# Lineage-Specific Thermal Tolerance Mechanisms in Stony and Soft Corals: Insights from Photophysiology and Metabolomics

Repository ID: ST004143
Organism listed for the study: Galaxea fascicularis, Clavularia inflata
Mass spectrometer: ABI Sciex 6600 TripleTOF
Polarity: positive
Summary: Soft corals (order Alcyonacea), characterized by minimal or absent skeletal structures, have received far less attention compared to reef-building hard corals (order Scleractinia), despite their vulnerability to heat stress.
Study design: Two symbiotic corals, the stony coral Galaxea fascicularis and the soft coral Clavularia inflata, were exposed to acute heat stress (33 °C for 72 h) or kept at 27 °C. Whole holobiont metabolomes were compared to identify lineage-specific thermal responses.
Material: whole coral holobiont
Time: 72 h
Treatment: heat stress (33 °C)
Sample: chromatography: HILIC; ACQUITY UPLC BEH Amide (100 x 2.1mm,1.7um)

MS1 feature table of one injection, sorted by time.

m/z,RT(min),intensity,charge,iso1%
214.108,5.47,1.3e6,-,-
127.062,5.47,8.1e5,-,-
120.102,5.48,2.7e6,-,-
183.076,5.48,1.9e6,-,-
140.093,5.48,1.3e6,-,-
186.035,5.48,1.3e6,-,-
223.041,5.48,1.3e6,-,-
213.113,5.48,9.8e5,-,-
88.112,5.48,8.2e5,-,-
85.028,5.49,8.3e6,-,-
291.166,5.49,2.0e6,-,-
196.097,5.49,1.7e6,-,-
178.097,5.49,1.2e6,-,-
150.066,5.49,1.0e6,-,-
212.093,5.49,9.5e5,-,-
206.139,5.49,8.9e5,-,-
549.201,5.49,8.2e5,-,-
119.060,5.49,8.0e5,-,-
117.055,5.50,1.2e7,-,-
177.126,5.50,7.8e6,-,-
292.114,5.50,2.6e6,-,-
71.050,5.50,1.5e6,-,-
258.108,5.50,9.0e5,-,-
82.068,5.50,8.3e5,-,-
75.044,5.50,8.1e5,-,-
188.118,5.50,8.0e5,-,-
143.082,5.51,8.7e6,-,-
85.076,5.51,1.8e6,-,-
252.144,5.51,1.5e6,-,-
172.087,5.51,1.2e6,-,-
158.081,5.51,1.1e6,-,-
83.060,5.53,9.0e6,-,-
95.060,5.53,3.2e6,-,-
175.108,5.53,3.0e6,-,-
135.067,5.53,3.0e6,-,-
181.097,5.53,1.9e6,-,-
141.066,5.53,1.7e6,-,-
182.092,5.53,1.6e6,-,-
123.092,5.53,1.5e6,-,-
90.055,5.53,1.4e6,-,-
162.067,5.53,1.2e6,-,-
171.067,5.53,9.8e5,-,-
100.071,5.53,9.1e5,-,-
151.073,5.53,9.0e5,-,-
147.092,5.53,8.0e5,-,-
124.024,5.54,6.4e6,-,-
110.071,5.54,5.4e6,-,-
171.113,5.54,3.5e6,-,-
136.087,5.54,2.4e6,-,-
104.071,5.54,2.3e6,-,-
173.082,5.54,2.1e6,-,-
173.092,5.54,2.0e6,-,-
188.128,5.54,1.6e6,-,-
102.066,5.54,1.5e6,-,-
138.103,5.54,1.1e6,-,-
247.004,5.54,9.4e5,-,-
239.094,5.54,9.4e5,-,-
139.087,5.54,9.1e5,-,-
172.133,5.55,7.9e6,-,-
122.071,5.55,6.6e6,-,-
160.088,5.55,5.3e6,-,-
160.090,5.55,4.8e6,-,-
111.055,5.55,3.1e6,-,-
149.082,5.55,3.1e6,-,-
232.110,5.55,2.1e6,-,-
186.077,5.55,1.7e6,-,-
123.067,5.55,1.7e6,-,-
234.121,5.55,1.5e6,-,-
198.079,5.55,1.3e6,-,-
201.113,5.55,1.0e6,-,-
165.077,5.55,9.8e5,-,-
110.060,5.55,9.7e5,-,-
153.102,5.55,9.6e5,-,-
190.097,5.55,9.4e5,-,-
365.105,5.56,1.0e7,1,14
245.113,5.56,2.4e6,-,-
97.040,5.56,1.2e6,-,-
127.087,5.56,1.1e6,-,-
103.050,5.56,1.1e6,-,-
197.992,5.56,9.2e5,-,-
189.088,5.56,9.1e5,-,-
124.039,5.56,8.9e5,-,-
215.104,5.56,8.5e5,-,-
212.139,5.57,4.0e6,1,12
381.079,5.57,2.9e6,-,-
177.077,5.57,1.4e6,-,-
172.084,5.57,1.2e6,-,-
153.066,5.57,9.7e5,-,-
140.082,5.57,9.4e5,-,-
128.082,5.57,9.0e5,-,-
91.050,5.57,8.2e5,-,-
129.066,5.58,2.6e6,-,-
230.114,5.58,1.8e6,-,-
75.789,5.58,1.5e6,-,-
285.145,5.58,1.3e6,-,-
299.201,5.58,1.1e6,-,-
315.195,5.58,1.0e6,-,-
329.151,5.58,9.1e5,-,-
124.051,5.58,8.8e5,-,-
250.095,5.59,1.0e7,-,-
288.131,5.59,7.2e6,-,-
131.082,5.59,5.2e6,-,-
243.098,5.59,2.9e6,-,-
244.142,5.59,2.6e6,-,-
164.093,5.59,2.3e6,-,-
137.082,5.59,1.8e6,-,-
100.112,5.59,1.6e6,-,-
96.044,5.59,1.6e6,-,-
199.108,5.59,1.5e6,-,-
212.128,5.59,1.5e6,-,-
145.108,5.59,1.4e6,-,-
208.118,5.59,1.2e6,-,-
163.073,5.59,8.0e5,-,-
170.118,5.60,1.3e7,1,9
83.060,5.60,8.6e6,1,8
131.129,5.60,5.8e6,1,8
99.055,5.60,5.8e6,-,-
295.153,5.60,2.4e6,-,-
99.067,5.60,2.0e6,-,-
341.110,5.60,1.9e6,-,-
413.173,5.60,1.5e6,-,-
126.066,5.60,1.4e6,-,-
81.045,5.60,1.1e6,-,-
75.055,5.60,9.6e5,-,-
172.097,5.60,8.8e5,-,-
89.071,5.60,8.5e5,-,-
191.104,5.60,8.0e5,-,-
126.077,5.61,9.4e6,-,-
208.100,5.61,1.6e6,-,-
114.103,5.61,1.5e6,-,-
221.993,5.61,1.3e6,-,-
217.155,5.63,2.3e6,-,-
200.032,5.63,2.0e6,-,-
460.239,5.63,1.5e6,-,-
187.144,5.63,1.2e6,-,-
256.106,5.64,1.0e7,1,10
201.123,5.64,4.7e6,-,-
186.112,5.64,2.9e6,-,-
168.102,5.64,8.1e5,-,-
627.154,5.65,6.3e6,1,26
416.213,5.65,1.2e6,-,-
437.142,5.65,1.0e6,-,-
198.112,5.66,7.4e6,-,-
131.129,5.66,6.2e6,-,-
182.118,5.66,3.9e6,1,13
109.076,5.66,2.5e6,-,-
228.123,5.66,1.3e6,-,-
160.108,5.66,1.3e6,-,-
393.115,5.66,1.1e6,-,-
176.092,5.67,7.5e6,1,7
293.105,5.67,9.6e5,-,-
452.700,5.68,4.2e6,-,-
316.785,5.68,2.2e6,-,-
454.698,5.68,2.0e6,-,-
550.677,5.68,1.1e6,-,-
314.787,5.69,6.4e6,-,-
289.139,5.69,5.6e6,1,14
232.110,5.69,4.8e6,1,13
370.754,5.69,4.5e6,-,-
172.133,5.69,3.3e6,-,-
590.612,5.69,1.9e6,-,-
104.071,5.69,1.6e6,-,-
294.929,5.69,1.0e6,-,-
646.578,5.69,8.9e5,-,-
136.940,5.69,8.6e5,-,-
468.731,5.69,8.6e5,-,-
414.762,5.69,8.3e5,-,-
177.087,5.70,3.8e6,-,-
96.928,5.70,2.5e6,-,-
508.666,5.70,2.2e6,-,-
372.752,5.70,2.1e6,-,-
412.764,5.70,2.1e6,-,-
90.055,5.70,1.9e6,-,-
562.374,5.70,1.3e6,-,-
510.664,5.70,1.3e6,-,-
215.139,5.70,1.1e6,-,-
606.643,5.70,9.6e5,-,-
180.872,5.70,8.6e5,-,-
121.089,5.71,4.6e6,-,-
182.058,5.71,1.6e6,-,-
592.610,5.71,1.4e6,-,-
135.047,5.72,6.7e6,1,8
146.118,5.72,4.1e6,-,-
210.112,5.72,1.8e6,-,-
197.129,5.72,1.6e6,-,-
204.042,5.72,1.1e6,-,-
436.726,5.72,1.0e6,-,-
106.065,5.72,9.2e5,-,-
121.089,5.74,8.4e6,-,-
126.077,5.74,8.2e6,-,-
217.118,5.74,3.1e6,-,-
167.083,5.74,2.9e6,-,-
148.076,5.74,2.2e6,-,-
120.081,5.74,2.0e6,-,-
200.128,5.75,1.4e6,-,-
107.073,5.75,8.5e5,-,-
171.076,5.76,4.5e6,-,-
132.066,5.76,4.2e6,-,-
128.071,5.76,3.4e6,-,-
184.133,5.76,2.7e6,-,-
188.103,5.76,1.8e6,-,-
133.076,5.76,8.4e5,-,-
186.113,5.77,1.9e6,-,-
189.123,5.77,1.8e6,-,-
292.139,5.77,1.8e6,-,-
392.906,5.77,1.1e6,-,-
226.119,5.78,4.4e6,-,-
182.118,5.78,3.8e6,-,-
160.902,5.78,3.3e6,-,-
376.929,5.78,2.2e6,-,-
196.097,5.78,1.7e6,-,-
298.813,5.78,1.3e6,-,-
84.911,5.78,9.2e5,-,-
103.039,5.79,8.4e6,-,-
278.952,5.79,3.4e6,1,21
85.076,5.79,1.6e6,-,-
170.058,5.80,1.1e7,-,-
133.099,5.80,8.9e6,-,-
179.074,5.80,4.8e6,-,-
163.109,5.80,3.7e6,-,-
117.055,5.80,2.9e6,-,-
196.133,5.81,9.1e5,-,-
163.110,5.82,8.7e6,-,-
200.068,5.82,1.5e6,-,-
85.028,5.83,7.3e6,-,-
189.113,5.83,1.7e6,-,-
107.073,5.85,3.3e6,-,-
203.139,5.86,1.2e7,-,-
148.087,5.87,2.2e6,-,-
199.108,5.88,4.6e6,-,-
112.051,5.88,1.7e6,-,-
190.119,5.88,1.1e6,-,-
184.084,5.89,5.6e6,-,-
185.092,5.89,5.1e6,-,-
199.071,5.89,4.3e6,-,-
209.092,5.89,4.0e6,-,-
267.096,5.89,3.4e6,-,-
215.139,5.89,2.7e6,-,-
200.116,5.89,2.7e6,-,-
112.087,5.89,2.0e6,-,-
217.118,5.89,2.0e6,-,-
151.087,5.89,1.8e6,-,-
169.097,5.89,1.2e6,-,-
161.063,5.90,8.0e6,-,-
227.102,5.90,6.1e6,-,-
197.092,5.90,3.3e6,-,-
274.122,5.90,2.4e6,-,-
137.071,5.90,2.4e6,-,-
130.098,5.90,2.0e6,-,-
168.088,5.90,1.1e6,-,-
159.076,5.91,1.2e7,-,-
367.013,5.91,1.1e6,-,-
100.076,5.92,1.2e7,1,10
245.185,5.92,5.2e6,-,-
160.133,5.92,2.8e6,-,-
195.076,5.92,2.6e6,-,-
163.087,5.92,1.7e6,-,-
113.071,5.93,2.8e6,-,-
171.113,5.93,2.5e6,-,-
311.047,5.93,2.2e6,-,-
140.082,5.93,1.2e6,-,-
130.050,5.93,1.2e6,-,-
157.097,5.93,1.1e6,-,-
163.079,5.95,1.8e6,-,-
217.154,5.95,1.4e6,-,-
129.066,5.95,1.3e6,-,-
102.055,5.95,1.2e6,-,-
97.040,5.95,1.1e6,-,-
138.103,5.95,1.1e6,-,-
200.103,5.95,1.1e6,-,-
110.071,5.96,5.5e6,-,-
100.051,5.96,5.0e6,-,-
96.056,5.96,4.6e6,-,-
111.067,5.96,4.0e6,-,-
76.076,5.96,3.5e6,-,-
214.143,5.96,3.4e6,-,-
193.120,5.96,2.7e6,-,-
85.076,5.96,1.8e6,-,-
502.241,5.96,1.7e6,-,-
126.066,5.96,1.5e6,-,-
123.067,5.96,1.4e6,-,-
96.044,5.96,1.3e6,-,-
208.118,5.96,1.2e6,-,-
144.066,5.96,8.7e5,-,-
174.076,5.97,7.4e6,-,-
131.129,5.97,5.5e6,-,-
112.062,5.97,4.5e6,-,-
128.071,5.97,4.1e6,-,-
176.092,5.97,2.8e6,-,-
163.098,5.97,2.5e6,-,-
181.099,5.97,1.6e6,-,-
199.098,5.97,1.4e6,-,-
228.145,5.97,1.2e6,-,-
127.062,5.97,1.1e6,-,-
158.071,5.97,1.1e6,-,-
162.066,5.97,1.1e6,-,-
172.087,5.97,1.0e6,-,-
143.036,5.97,8.7e5,-,-
243.170,5.97,8.4e5,-,-
132.066,5.98,4.7e6,-,-
84.056,5.98,4.0e6,-,-
159.113,5.98,2.9e6,-,-
127.073,5.98,1.7e6,-,-
84.081,5.98,1.0e6,-,-
176.082,5.98,1.0e6,-,-
120.081,5.98,8.2e5,-,-
171.076,5.99,4.5e6,-,-
121.089,5.99,2.3e6,-,-
99.067,5.99,1.9e6,-,-
138.066,5.99,1.8e6,-,-
90.055,5.99,1.4e6,-,-
130.086,5.99,1.4e6,-,-
182.092,5.99,1.4e6,-,-
137.082,5.99,1.4e6,-,-
179.074,5.99,1.2e6,-,-
165.088,5.99,1.1e6,-,-
165.114,5.99,9.2e5,-,-
173.092,5.99,8.8e5,-,-
191.074,5.99,8.6e5,-,-
213.113,5.99,8.4e5,-,-
244.093,5.99,8.2e5,-,-
126.077,6.00,8.5e6,-,-
365.105,6.00,6.1e6,1,16
381.079,6.00,5.6e6,-,-
82.065,6.00,4.8e6,-,-
190.144,6.00,4.1e6,-,-
117.066,6.00,2.8e6,-,-
151.035,6.00,1.2e6,-,-
140.093,6.00,1.1e6,-,-
102.066,6.00,1.1e6,-,-
201.088,6.00,1.1e6,-,-
130.061,6.00,8.9e5,-,-
171.066,6.00,8.9e5,-,-
404.991,6.00,8.3e5,-,-
83.060,6.01,8.2e6,1,7
99.055,6.01,6.9e6,-,-
124.087,6.01,3.9e6,-,-
74.060,6.01,3.7e6,-,-
163.071,6.01,2.8e6,-,-
135.067,6.01,2.4e6,-,-
185.082,6.01,1.4e6,-,-
136.062,6.01,1.3e6,-,-
166.097,6.01,1.2e6,-,-
144.033,6.01,1.2e6,-,-
154.072,6.01,9.8e5,-,-
94.065,6.01,8.4e5,-,-
213.123,6.01,8.3e5,-,-
453.101,6.01,8.0e5,-,-
98.071,6.02,7.1e6,-,-
122.071,6.02,6.9e6,-,-
100.051,6.02,5.2e6,-,-
108.056,6.02,4.0e6,-,-
275.124,6.02,3.5e6,-,-
125.082,6.02,3.2e6,-,-
160.108,6.02,2.8e6,-,-
125.071,6.02,2.6e6,-,-
303.192,6.02,2.1e6,-,-
245.149,6.02,1.6e6,-,-
85.051,6.02,1.5e6,-,-
75.055,6.02,1.2e6,-,-
235.129,6.02,1.1e6,-,-
152.082,6.02,1.1e6,-,-
176.118,6.02,8.8e5,-,-
230.140,6.02,8.8e5,-,-
118.086,6.03,6.4e6,-,-
110.071,6.03,5.1e6,-,-
117.066,6.03,4.0e6,-,-
359.181,6.03,3.1e6,-,-
114.103,6.03,1.6e6,-,-
187.098,6.03,1.4e6,-,-
175.108,6.03,1.4e6,-,-
160.107,6.03,1.3e6,-,-
216.124,6.03,1.2e6,-,-
73.076,6.03,1.0e6,-,-
177.087,6.04,7.2e6,-,-
87.055,6.04,3.0e6,-,-
297.185,6.04,1.6e6,-,-
114.066,6.04,1.5e6,-,-
204.087,6.04,1.2e6,-,-
123.092,6.04,1.0e6,-,-
115.050,6.04,9.1e5,-,-
222.134,6.06,4.2e6,-,-
192.135,6.06,3.7e6,-,-
186.112,6.06,3.0e6,-,-
250.129,6.06,1.8e6,-,-
101.035,6.06,1.8e6,-,-
166.051,6.06,1.7e6,-,-
144.077,6.06,1.6e6,-,-
200.093,6.06,1.5e6,-,-
216.098,6.06,1.4e6,-,-
88.022,6.06,1.3e6,-,-
217.129,6.06,1.2e6,-,-
127.087,6.06,1.2e6,-,-
174.103,6.06,1.1e6,-,-
141.077,6.06,8.3e5,-,-
110.060,6.06,8.2e5,-,-
229.155,6.07,9.6e6,-,-
170.118,6.07,5.0e6,-,-
204.123,6.07,3.6e6,-,-
240.063,6.07,2.2e6,-,-
